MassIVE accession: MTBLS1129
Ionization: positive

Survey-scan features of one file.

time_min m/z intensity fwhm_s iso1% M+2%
7.83 362.238 5.4e3 19 - -
7.83 425.275 5.2e3 2 30 -
7.83 481.206 3.6e3 3 - -
7.84 578.418 4.3e3 23 - -
7.84 376.271 3.2e3 2 59 -
7.84 770.599 3.0e3 4 - -
7.85 236.073 4.3e3 6 - -
7.85 218.151 3.2e3 23 - -
7.85 496.418 3.2e3 4 - -
7.85 307.264 1.6e4 3 17 -
7.86 363.182 1.2e4 3 22 39
7.86 351.225 4.0e3 3 - -
7.86 91.008 3.8e3 23 - -
7.87 573.440 9.3e3 3 32 -
7.87 69.994 3.8e3 25 - -
7.87 457.349 3.7e3 3 - -
7.87 100.510 5.7e3 25 - -
7.87 248.062 4.7e3 3 - -
7.87 337.104 4.0e3 36 22 -
7.88 371.102 7.0e3 3 - -
7.88 355.068 6.3e3 3 33 -
7.88 559.130 2.1e4 3 43 30
7.88 142.988 8.3e3 24 - -
7.88 539.346 6.8e3 3 - -
7.88 282.277 2.9e3 21 - -
7.89 438.502 3.7e3 3 33 -
7.89 98.960 2.1e4 25 - -
7.89 99.513 1.4e4 24 - -
7.89 165.989 1.3e4 85 - -
7.90 91.504 1.7e4 24 - -
7.90 547.483 3.3e3 6 - -
7.92 258.130 3.1e3 17 - -
7.93 100.956 7.6e3 25 - -
7.93 145.954 5.8e3 19 - -
7.93 768.553 5.2e3 7 - -
7.94 140.994 1.8e4 26 - -
7.94 565.365 9.5e3 3 31 -
7.94 186.981 9.5e3 24 - -
7.94 472.362 8.8e3 14 - -
7.95 653.318 4.8e3 3 32 -
7.95 284.910 4.3e3 33 22 -
7.95 143.959 1.2e4 24 - -
7.95 118.121 1.2e4 13 - -
7.95 730.529 3.3e3 15 - -
7.95 218.151 3.0e3 7 - -
7.96 184.986 2.4e4 24 7 -
7.96 894.558 3.6e3 37 - -
7.97 229.139 6.5e3 30 - -
7.97 111.020 6.1e3 30 - -
7.98 384.311 3.9e3 16 - -
7.99 604.441 3.2e3 34 - -
8.01 284.297 1.8e4 1 - -
8.01 310.311 6.7e3 1 - -
8.01 316.933 4.3e3 3 - -
8.02 734.566 8.2e3 39 - -
8.02 813.683 4.9e3 51 - -
8.03 329.270 2.9e3 8 - -
8.03 516.388 6.1e3 18 - -
8.04 422.300 8.5e3 5 22 13
8.04 229.142 7.0e3 6 - -
8.04 360.323 3.5e3 5 - -
8.04 713.498 3.4e3 3 - -
8.04 280.095 4.5e3 18 - -
8.04 667.558 3.1e3 3 65 -
8.06 428.335 9.8e3 18 - -
8.06 560.413 4.8e3 19 - -
8.07 460.269 3.7e3 20 - -
8.08 194.153 1.7e4 134 - -
8.08 184.072 1.3e4 57 - -
8.08 760.863 1.1e4 20 - -
8.08 354.283 6.2e3 41 - -
8.08 772.616 3.3e3 43 36 -
8.08 774.614 3.8e3 22 40 -
8.08 147.930 3.0e3 18 - -
8.09 402.267 2.3e4 3 19 5
8.09 359.217 2.0e4 3 18 -
8.09 146.027 5.2e3 2 - -
8.09 446.230 3.1e3 4 - -
8.09 104.106 2.9e3 33 - -
8.10 893.557 8.6e3 35 - -
8.10 354.193 7.3e3 1 28 42
8.10 802.524 6.9e3 6 - -
8.10 865.524 5.2e3 37 - -
8.10 613.479 4.0e3 16 - -
8.10 882.492 3.7e3 37 - -
8.10 728.569 4.7e3 5 - -
8.10 449.141 3.5e3 2 - -
8.10 659.377 3.0e3 2 - -
8.11 796.522 7.9e3 16 - -
8.11 769.557 3.8e3 4 - -
8.12 466.533 3.5e3 3 40 -
8.12 540.534 1.7e4 4 29 -
8.13 218.151 3.3e3 25 - -
8.13 280.098 3.1e3 2 - -
8.14 385.230 3.0e3 4 - -
8.14 428.283 4.7e3 3 - -
8.14 158.153 3.4e3 86 - -
8.15 327.223 4.1e3 4 - -
8.15 774.545 3.4e3 5 - -
8.15 475.156 3.0e3 3 - -
